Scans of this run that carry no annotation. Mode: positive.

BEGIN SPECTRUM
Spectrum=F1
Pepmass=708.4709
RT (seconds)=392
peak	Mass	Abund
1	207.1126	300
2	233.1487	306
3	282.2711	276
4	283.0842	276
5	287.2310	264
6	316.9257	264
7	339.2821	325
8	349.1917	374
9	351.9042	270
10	361.2875	313
11	375.2503	999
12	395.1467	276
13	419.1796	509
14	426.8594	264
15	461.2052	294
16	484.2172	392
17	498.2160	270
18	562.3709	877
19	563.3859	411
20	587.3475	276
21	629.3002	288
22	664.2139	325
END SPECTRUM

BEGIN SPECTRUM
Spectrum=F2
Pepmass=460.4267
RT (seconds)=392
peak	Mass	Abund
1	103.9571	610
2	127.0455	455
3	143.0272	700
4	151.1307	511
5	199.0449	511
6	231.1717	466
7	256.1319	555
8	298.6818	488
9	303.1730	466
10	303.1973	477
11	315.8461	522
12	331.1065	533
13	375.1679	566
14	379.1586	999
15	401.1705	511
16	415.1781	899
17	417.1911	477
18	419.1831	500
19	441.3172	488
20	442.9234	500
21	448.1740	544
22	458.3719	788
END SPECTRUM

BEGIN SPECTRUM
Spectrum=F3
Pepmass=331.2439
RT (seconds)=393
peak	Mass	Abund
1	105.0029	760
2	133.0985	716
3	157.0621	716
4	178.0988	656
5	179.1388	701
6	197.0514	701
7	211.7613	835
8	215.1134	686
9	222.1190	880
10	225.1127	760
11	265.0144	686
12	271.2775	671
13	273.1589	745
14	275.0764	656
15	281.1162	686
16	286.9316	671
17	287.1440	731
18	288.1295	776
19	290.2548	999
20	305.9521	835
21	318.6825	686
22	329.2061	865
END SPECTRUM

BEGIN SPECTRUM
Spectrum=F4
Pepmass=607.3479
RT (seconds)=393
peak	Mass	Abund
1	115.0341	212
2	136.1161	203
3	161.0955	235
4	249.0088	212
5	275.2047	207
6	279.2375	304
7	313.2739	212
8	321.1278	281
9	322.0878	216
10	329.9062	258
11	348.1967	276
12	381.2967	999
13	382.3029	341
14	431.7093	253
15	435.3016	216
16	558.6787	221
17	559.3798	216
18	563.6144	226
19	579.2793	235
20	580.3383	235
21	591.2862	216
22	605.4285	332
END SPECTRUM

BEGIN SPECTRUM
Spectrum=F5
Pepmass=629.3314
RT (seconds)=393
peak	Mass	Abund
1	198.9640	999
2	235.1865	325
3	247.0767	325
4	270.9848	790
5	271.9871	372
6	272.0417	325
7	288.9307	349
8	313.2181	341
9	314.2185	333
10	319.2197	356
11	321.2350	302
12	355.1491	395
13	371.1708	349
14	422.2966	325
15	456.3600	294
16	469.1768	364
17	507.1899	318
18	567.2581	333
19	626.2696	325
20	626.4661	403
21	627.3480	426
22	627.3829	310
END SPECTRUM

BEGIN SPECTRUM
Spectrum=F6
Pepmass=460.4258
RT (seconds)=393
peak	Mass	Abund
1	116.0695	619
2	127.0346	675
3	147.9823	605
4	155.0039	957
5	164.9883	619
6	169.0439	633
7	227.1776	619
8	242.9773	689
9	315.1717	549
10	324.2307	647
11	328.1843	746
12	329.1945	718
13	357.2185	647
14	377.1952	704
15	378.7040	971
16	379.1622	999
17	397.1757	591
18	399.1651	647
19	401.2632	619
20	412.7329	661
21	415.1874	577
22	457.7299	605
END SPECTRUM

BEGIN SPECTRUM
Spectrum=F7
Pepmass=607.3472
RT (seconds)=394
peak	Mass	Abund
1	149.1219	53
2	216.9765	57
3	267.2315	58
4	319.2252	95
5	323.2601	53
6	341.0510	91
7	341.2430	75
8	343.0358	53
9	360.3281	59
10	381.2965	999
11	382.3035	185
12	431.3298	64
13	442.1623	57
14	496.5526	61
15	550.1213	59
16	554.7953	58
17	589.3007	56
18	596.8493	53
19	604.4268	57
20	605.3220	64
21	605.4066	337
22	605.8235	54
END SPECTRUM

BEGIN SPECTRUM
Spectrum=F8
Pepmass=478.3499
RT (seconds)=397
peak	Mass	Abund
1	154.0784	662
2	155.1078	521
3	165.1257	500
4	250.1105	651
5	255.0919	521
6	301.1429	554
7	329.1994	575
8	330.1950	489
9	334.2466	521
10	343.2529	575
11	353.2087	575
12	373.2759	500
13	380.9802	521
14	387.0207	510
15	396.2993	598
16	434.2001	586
17	434.2445	575
18	435.2564	521
19	448.2798	999
20	453.6512	521
21	457.0824	532
22	475.2844	651
END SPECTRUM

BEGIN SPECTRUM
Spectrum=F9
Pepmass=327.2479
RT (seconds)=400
peak	Mass	Abund
1	91.0539	232
2	130.0669	272
3	191.0744	223
4	191.1047	223
5	203.1370	232
6	224.0985	262
7	229.1975	237
8	249.1850	257
9	256.1005	257
10	258.0883	252
11	283.1341	272
12	284.2074	252
13	285.2750	346
14	286.2878	262
15	291.2362	514
16	293.2108	613
17	294.2792	307
18	298.9162	228
19	306.2060	228
20	311.2691	247
21	325.1549	232
22	325.2238	999
END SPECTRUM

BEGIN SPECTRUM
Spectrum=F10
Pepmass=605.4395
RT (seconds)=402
peak	Mass	Abund
1	141.0493	546
2	190.1621	546
3	202.0944	674
4	221.0522	732
5	252.2455	604
6	261.2243	558
7	279.1908	999
8	296.1869	546
9	299.1431	535
10	301.1818	627
11	303.1906	523
12	327.2297	743
13	331.1819	569
14	331.2346	604
15	336.9697	627
16	360.0821	604
17	381.2014	615
18	381.2932	732
19	396.1841	546
20	438.3454	674
21	498.8384	558
22	549.2540	535
END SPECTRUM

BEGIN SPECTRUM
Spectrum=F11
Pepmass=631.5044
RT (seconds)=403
peak	Mass	Abund
1	109.1123	44
2	174.9678	63
3	184.0718	61
4	217.1050	44
5	226.9400	47
6	230.0112	48
7	292.8942	44
8	313.2624	44
9	325.1441	69
10	325.2080	155
11	326.2152	46
12	327.1171	45
13	327.2283	999
14	328.1437	45
15	328.2348	342
16	329.2344	61
17	331.2230	124
18	332.2298	46
19	358.1584	48
20	424.8839	61
21	591.4103	46
22	629.2883	126
END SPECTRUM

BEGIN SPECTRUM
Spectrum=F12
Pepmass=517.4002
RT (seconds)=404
peak	Mass	Abund
1	126.8951	554
2	133.0865	500
3	137.0947	587
4	155.0627	532
5	236.1448	836
6	265.0328	521
7	277.2182	934
8	320.2534	652
9	353.1479	587
10	353.2691	532
11	362.7257	663
12	428.8675	543
13	445.6660	608
14	456.1668	641
15	472.1669	543
16	472.9629	565
17	478.7538	521
18	481.9158	521
19	484.7246	543
20	514.4033	999
21	514.7496	597
22	515.3238	826
END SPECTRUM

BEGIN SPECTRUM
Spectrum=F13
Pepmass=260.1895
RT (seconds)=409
peak	Mass	Abund
1	73.0563	71
2	98.1031	63
3	121.0988	58
4	127.0322	59
5	132.9078	55
6	162.9717	67
7	171.1147	53
8	173.1311	89
9	182.0938	57
10	192.9329	50
11	195.0921	71
12	199.0619	55
13	202.0379	51
14	202.9951	65
15	207.0555	50
16	212.0999	59
17	214.1685	61
18	219.1539	53
19	223.1520	62
20	241.1904	66
21	243.0824	55
22	258.2793	999
END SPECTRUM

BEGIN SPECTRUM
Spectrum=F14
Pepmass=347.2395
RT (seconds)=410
peak	Mass	Abund
1	121.1011	61
2	166.1029	83
3	173.0937	89
4	180.1119	95
5	209.1137	201
6	219.1371	145
7	220.1379	71
8	221.1154	999
9	222.1175	160
10	223.1272	53
11	235.1345	52
12	246.1590	74
13	260.1743	966
14	261.1450	104
15	261.1773	174
16	270.3173	153
17	287.1634	113
18	292.1607	52
19	301.1780	269
20	302.1792	61
21	329.2070	135
22	345.2035	67
END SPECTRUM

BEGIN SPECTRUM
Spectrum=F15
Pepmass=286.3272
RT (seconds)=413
peak	Mass	Abund
1	93.8668	473
2	142.0533	684
3	147.0827	591
4	179.1360	579
5	183.1239	473
6	185.0923	618
7	185.1275	605
8	204.1139	657
9	207.9817	565
10	227.1805	684
11	233.1461	736
12	244.2693	552
13	247.1829	486
14	247.2079	552
15	249.1077	710
16	251.0336	999
17	251.9709	644
18	267.2152	552
19	284.3317	579
END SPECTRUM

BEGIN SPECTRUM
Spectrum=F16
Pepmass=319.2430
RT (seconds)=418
peak	Mass	Abund
1	91.1204	120
2	133.1006	154
3	143.0822	143
4	157.0993	128
5	200.9391	134
6	205.2612	123
7	225.1752	126
8	250.1136	131
9	251.1028	137
10	265.1891	128
11	267.7945	171
12	267.8205	143
13	274.2220	146
14	275.1025	151
15	279.0943	140
16	281.1059	157
17	285.8570	123
18	289.1604	140
19	303.0106	140
20	313.2172	146
21	317.2100	999
22	317.2840	126
END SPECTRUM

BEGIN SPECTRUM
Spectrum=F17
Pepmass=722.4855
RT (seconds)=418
peak	Mass	Abund
1	143.0893	181
2	163.0588	227
3	169.0830	527
4	172.0428	196
5	176.0464	223
6	176.0668	673
7	191.0056	211
8	195.0005	192
9	221.1145	219
10	266.1363	550
11	267.1398	177
12	277.1495	215
13	292.2617	192
14	313.2700	388
15	346.2125	188
16	348.2409	200
17	415.2429	215
18	423.2753	573
19	470.2848	204
20	576.3835	999
21	577.3873	192
22	662.2213	188
END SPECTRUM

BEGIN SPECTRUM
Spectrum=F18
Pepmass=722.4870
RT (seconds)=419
peak	Mass	Abund
1	164.0285	149
2	169.1111	172
3	176.0703	326
4	220.9400	149
5	226.9525	238
6	266.1382	373
7	267.1394	191
8	334.2176	141
9	371.2192	238
10	389.2556	149
11	417.2528	180
12	423.2694	368
13	424.2726	194
14	430.9402	163
15	575.8784	147
16	576.3849	999
17	577.3895	241
18	578.3962	191
19	621.0036	144
20	646.9171	160
21	718.9186	160
22	720.3599	160
END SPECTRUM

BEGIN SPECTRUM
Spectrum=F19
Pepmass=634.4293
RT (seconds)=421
peak	Mass	Abund
1	154.1155	228
2	184.0702	333
3	194.0803	342
4	308.1466	862
5	309.1486	328
6	324.1410	580
7	329.2080	497
8	331.2227	338
9	350.1783	251
10	375.1761	228
11	380.1675	817
12	381.1741	570
13	382.1782	233
14	430.2922	538
15	430.3412	246
16	448.2985	602
17	487.7494	269
18	510.8575	242
19	544.3575	999
20	562.3683	776
21	573.3260	246
22	616.3876	629
END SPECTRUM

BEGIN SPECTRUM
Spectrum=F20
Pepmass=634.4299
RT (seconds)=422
peak	Mass	Abund
1	126.0896	125
2	194.0761	167
3	281.1013	125
4	308.1454	999
5	309.1477	114
6	324.1374	359
7	325.1468	123
8	333.2342	144
9	380.1690	754
10	381.1644	94
11	430.2917	365
12	431.2932	233
13	448.3031	214
14	466.2495	90
15	526.3685	120
16	544.3604	895
17	545.3553	233
18	562.3691	703
19	563.3734	153
20	616.3839	354
21	617.3860	173
22	618.4221	125
END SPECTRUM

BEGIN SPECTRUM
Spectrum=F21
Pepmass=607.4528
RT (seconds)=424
peak	Mass	Abund
1	117.0706	532
2	210.1194	608
3	252.0971	630
4	266.1491	543
5	279.1904	837
6	295.1981	576
7	305.2120	717
8	317.9507	554
9	329.2198	956
10	333.2080	837
11	342.2029	576
12	349.1764	999
13	353.6689	597
14	404.7503	565
15	412.2393	521
16	476.9237	608
17	545.4142	837
18	559.1250	532
19	562.4106	739
20	563.7224	793
21	588.2215	543
22	605.4169	912
END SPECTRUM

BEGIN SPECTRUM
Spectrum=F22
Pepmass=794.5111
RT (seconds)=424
peak	Mass	Abund
1	280.3023	44
2	308.1481	86
3	313.1678	63
4	324.1383	106
5	380.1676	331
6	381.1674	73
7	393.1718	48
8	544.3589	85
9	562.3724	138
10	563.3717	72
11	616.3806	224
12	617.3791	108
13	618.3835	51
14	618.4222	52
15	634.3901	999
16	635.3934	298
17	636.3943	131
18	648.4001	49
19	704.4383	54
20	722.4478	124
21	723.4438	52
22	776.4556	65
END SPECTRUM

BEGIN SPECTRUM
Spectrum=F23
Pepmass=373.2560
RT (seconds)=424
peak	Mass	Abund
1	151.1064	456
2	194.0928	565
3	205.0854	684
4	245.1159	554
5	258.1330	478
6	261.0218	597
7	265.0983	413
8	271.1002	543
9	284.2778	586
10	287.2044	500
11	288.7679	478
12	294.1016	478
13	294.6821	434
14	297.1434	424
15	315.1784	467
16	332.2014	543
17	340.9340	445
18	348.3745	467
19	353.1675	434
20	357.2406	510
21	371.1618	944
22	371.2161	999
END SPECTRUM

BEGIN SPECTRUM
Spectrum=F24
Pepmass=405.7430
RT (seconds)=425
peak	Mass	Abund
1	210.0407	99
2	224.1377	67
3	228.0532	125
4	242.0758	38
5	246.0719	41
6	290.1094	71
7	307.6723	58
8	308.1190	61
9	316.6761	108
10	317.1761	45
11	318.1411	53
12	325.2152	59
13	325.6819	999
14	326.1822	365
15	326.6870	95
16	327.2308	47
17	327.6767	58
18	331.2165	45
19	334.6794	53
20	358.1599	63
21	386.2034	58
22	396.7140	43
END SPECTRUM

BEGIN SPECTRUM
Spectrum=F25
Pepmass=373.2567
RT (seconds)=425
peak	Mass	Abund
1	112.0083	516
2	127.1106	461
3	146.1019	450
4	162.0970	461
5	163.0612	505
6	165.0582	505
7	165.1260	505
8	181.1175	450
9	191.1348	538
10	193.1180	604
11	205.0843	461
12	241.0234	472
13	276.1761	615
14	293.2045	582
15	297.1769	461
16	314.2144	505
17	321.1557	472
18	321.1806	472
19	331.1935	999
20	331.2406	516
21	333.2138	516
22	350.0366	516
END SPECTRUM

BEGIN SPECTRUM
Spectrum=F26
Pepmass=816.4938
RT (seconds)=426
peak	Mass	Abund
1	177.0511	181
2	184.0718	212
3	187.0683	116
4	216.0589	132
5	249.0709	120
6	313.2649	152
7	328.1151	118
8	330.1278	513
9	459.2331	149
10	470.2813	260
11	504.2817	118
12	585.3432	195
13	593.4307	130
14	630.3549	999
15	631.3576	402
16	632.3669	217
17	636.3782	200
18	744.4240	751
19	745.4263	460
20	746.4228	157
21	812.4661	152
22	814.9622	140
END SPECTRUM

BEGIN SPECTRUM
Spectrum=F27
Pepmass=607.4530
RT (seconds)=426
peak	Mass	Abund
1	111.8672	720
2	159.0884	720
3	190.2279	706
4	276.1562	586
5	277.2321	760
6	279.1914	999
7	305.2001	760
8	312.0874	613
9	313.1887	652
10	329.1722	626
11	345.1762	746
12	399.0649	600
13	445.3980	640
14	469.2362	626
15	481.6765	893
16	514.3082	666
17	517.5945	600
18	521.2682	839
19	549.4311	600
20	561.4008	812
21	587.7675	692
22	605.4073	933
END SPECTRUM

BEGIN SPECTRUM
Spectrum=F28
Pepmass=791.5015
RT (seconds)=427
peak	Mass	Abund
1	179.0667	55
2	210.1166	61
3	324.1372	72
4	380.1669	261
5	423.7411	62
6	437.2892	81
7	440.2811	67
8	544.3574	55
9	571.6835	60
10	577.4124	98
11	594.3983	126
12	595.4449	62
13	609.2470	91
14	611.4299	62
15	620.4432	56
16	634.3948	999
17	635.3946	275
18	636.4017	79
19	722.4504	110
20	727.4596	72
21	739.9382	62
22	776.4542	98
END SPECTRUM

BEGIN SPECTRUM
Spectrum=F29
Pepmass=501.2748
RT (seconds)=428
peak	Mass	Abund
1	147.0791	114
2	169.1060	102
3	226.9519	266
4	231.1009	110
5	256.1771	110
6	321.1846	221
7	322.1936	116
8	325.6871	110
9	327.3484	124
10	337.2735	102
11	351.1961	110
12	381.2026	855
13	382.2038	197
14	383.8643	126
15	390.0729	144
16	440.0894	140
17	441.2256	999
18	442.2267	302
19	445.2393	114
20	463.1700	120
21	481.4111	104
22	499.2567	128
END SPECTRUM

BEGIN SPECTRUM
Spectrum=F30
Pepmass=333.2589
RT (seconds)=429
peak	Mass	Abund
1	104.9721	254
2	111.0814	293
3	119.0881	243
4	131.0847	243
5	159.0383	273
6	175.0838	239
7	262.1052	268
8	263.1351	239
9	271.1099	243
10	273.1847	298
11	275.1882	243
12	277.1526	249
13	281.1882	293
14	284.1636	288
15	285.1843	249
16	293.6921	243
17	296.9076	268
18	299.1637	258
19	301.2195	254
20	329.1723	393
21	330.2093	243
22	331.2189	999
END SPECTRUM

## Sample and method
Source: Cyanobacteria
Mass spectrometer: maXis
Preparation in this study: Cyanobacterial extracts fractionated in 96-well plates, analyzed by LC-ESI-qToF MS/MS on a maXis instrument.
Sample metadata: method: LC-ESI-qToF MS/MS, maXis
Study: Cyanobacteria
Accession: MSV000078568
